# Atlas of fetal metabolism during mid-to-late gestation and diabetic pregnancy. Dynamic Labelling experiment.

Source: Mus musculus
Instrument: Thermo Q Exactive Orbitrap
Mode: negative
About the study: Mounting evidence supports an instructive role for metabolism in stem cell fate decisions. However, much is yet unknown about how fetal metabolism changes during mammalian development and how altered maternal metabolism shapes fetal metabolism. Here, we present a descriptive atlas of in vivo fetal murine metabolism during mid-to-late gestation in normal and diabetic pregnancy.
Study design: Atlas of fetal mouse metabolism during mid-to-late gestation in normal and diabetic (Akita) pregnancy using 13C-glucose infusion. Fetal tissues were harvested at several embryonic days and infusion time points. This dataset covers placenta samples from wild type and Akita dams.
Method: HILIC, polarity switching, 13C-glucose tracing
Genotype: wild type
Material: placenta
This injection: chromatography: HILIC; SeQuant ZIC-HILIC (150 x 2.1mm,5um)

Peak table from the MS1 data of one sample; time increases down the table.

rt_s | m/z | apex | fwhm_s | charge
165 | 219.9388 | 2.0e4 | 119 | -
165 | 160.0424 | 1.5e4 | 26 | -
165 | 447.9633 | 1.0e4 | 45 | -
165 | 138.9401 | 9.2e3 | 26 | -
168 | 239.9998 | 7.5e4 | 16 | -
168 | 220.9351 | 7.4e4 | 145 | -
168 | 280.9021 | 7.1e4 | 139 | -
168 | 204.9801 | 6.3e4 | 13 | -
168 | 358.8792 | 3.4e4 | 139 | -
168 | 210.0066 | 3.2e4 | 16 | -
168 | 186.0760 | 2.2e4 | 52 | -
168 | 128.0702 | 2.0e4 | 68 | -
168 | 411.0884 | 1.3e4 | 48 | -
168 | 319.8982 | 1.1e4 | 36 | -
168 | 219.1127 | 9.8e3 | 23 | -
171 | 188.0010 | 1.4e5 | 13 | -
171 | 176.0374 | 1.0e5 | 29 | -
171 | 265.1186 | 9.5e4 | 42 | -
171 | 237.0905 | 5.9e4 | 45 | -
171 | 203.0484 | 5.8e4 | 39 | -
171 | 151.0499 | 5.5e4 | 19 | -
171 | 221.0920 | 2.9e4 | 35 | -
171 | 212.0223 | 2.5e4 | 23 | -
171 | 387.9967 | 2.4e4 | 129 | -
171 | 279.1341 | 2.1e4 | 35 | -
171 | 323.0875 | 2.0e4 | 16 | -
171 | 124.0059 | 1.8e4 | 26 | -
171 | 96.9587 | 1.8e4 | 97 | -
171 | 297.9164 | 1.7e4 | 119 | -
171 | 108.0441 | 1.6e4 | 74 | -
171 | 405.0990 | 1.3e4 | 13 | -
171 | 146.0267 | 1.2e4 | 13 | -
171 | 215.9937 | 1.2e4 | 13 | -
171 | 332.0637 | 1.1e4 | 32 | -
174 | 194.9047 | 1.2e5 | 94 | -
174 | 144.0652 | 1.1e5 | 33 | -
174 | 202.0497 | 6.8e4 | 20 | -
174 | 263.0585 | 4.3e4 | 33 | -
174 | 126.0546 | 3.9e4 | 39 | -
174 | 426.2845 | 2.8e4 | 20 | -
174 | 295.0814 | 2.8e4 | 33 | -
174 | 173.9561 | 2.8e4 | 87 | -
174 | 209.0049 | 2.7e4 | 42 | -
174 | 227.1026 | 2.5e4 | 39 | -
174 | 140.9767 | 2.5e4 | 119 | -
174 | 174.9534 | 2.0e4 | 74 | -
174 | 213.1233 | 1.6e4 | 29 | -
174 | 417.1179 | 1.6e4 | 39 | -
174 | 260.9283 | 1.4e4 | 97 | -
178 | 154.9460 | 2.2e5 | 87 | -
178 | 206.0456 | 1.3e5 | 148 | -
178 | 251.1029 | 8.1e4 | 26 | -
178 | 142.0496 | 5.1e4 | 65 | -
178 | 320.8945 | 4.2e4 | 126 | -
178 | 209.0895 | 3.3e4 | 71 | -
178 | 113.0342 | 3.2e4 | 19 | -
178 | 147.0648 | 3.0e4 | 23 | -
178 | 272.8825 | 2.8e4 | 87 | -
178 | 208.0641 | 2.8e4 | 23 | -
178 | 232.1179 | 2.6e4 | 29 | -
178 | 343.0622 | 2.4e4 | 62 | -
178 | 192.0324 | 2.3e4 | 23 | -
178 | 301.1294 | 2.2e4 | 32 | -
178 | 204.0325 | 2.0e4 | 64 | -
178 | 188.9382 | 1.9e4 | 103 | -
178 | 204.9121 | 1.9e4 | 113 | -
178 | 321.0104 | 1.8e4 | 71 | -
178 | 272.0178 | 1.8e4 | 126 | -
178 | 71.0125 | 1.6e4 | 20 | -
178 | 380.8613 | 1.5e4 | 90 | -
178 | 162.9592 | 1.3e4 | 13 | -
178 | 156.9428 | 1.3e4 | 65 | -
178 | 338.8941 | 1.2e4 | 74 | -
178 | 192.1018 | 1.1e4 | 23 | -
181 | 137.0343 | 1.8e5 | 19 | -
181 | 228.0503 | 1.4e5 | 19 | -
181 | 138.0546 | 1.1e5 | 26 | -
181 | 177.0214 | 1.1e5 | 19 | -
181 | 169.0162 | 9.9e4 | 16 | -
181 | 135.0284 | 3.1e4 | 13 | -
181 | 491.9892 | 2.8e4 | 119 | -
181 | 277.1185 | 2.5e4 | 36 | -
181 | 202.0168 | 2.3e4 | 23 | -
181 | 155.9455 | 2.1e4 | 87 | -
181 | 120.9951 | 1.8e4 | 113 | -
181 | 468.1022 | 1.5e4 | 32 | -
181 | 283.0816 | 1.3e4 | 19 | -
181 | 358.1406 | 1.1e4 | 29 | -
181 | 217.1073 | 1.0e4 | 23 | -
181 | 150.0546 | 9.8e3 | 19 | -
181 | 151.0750 | 9.2e3 | 26 | -
184 | 187.1076 | 2.6e5 | 29 | 1
184 | 83.0237 | 1.9e5 | 16 | -
184 | 469.0988 | 5.1e4 | 55 | -
184 | 219.0799 | 3.1e4 | 29 | -
184 | 158.1173 | 2.5e4 | 26 | -
184 | 231.0765 | 2.0e4 | 19 | -
184 | 379.1364 | 1.1e4 | 26 | -
187 | 133.9903 | 1.1e5 | 16 | -
187 | 203.0008 | 8.1e4 | 13 | -
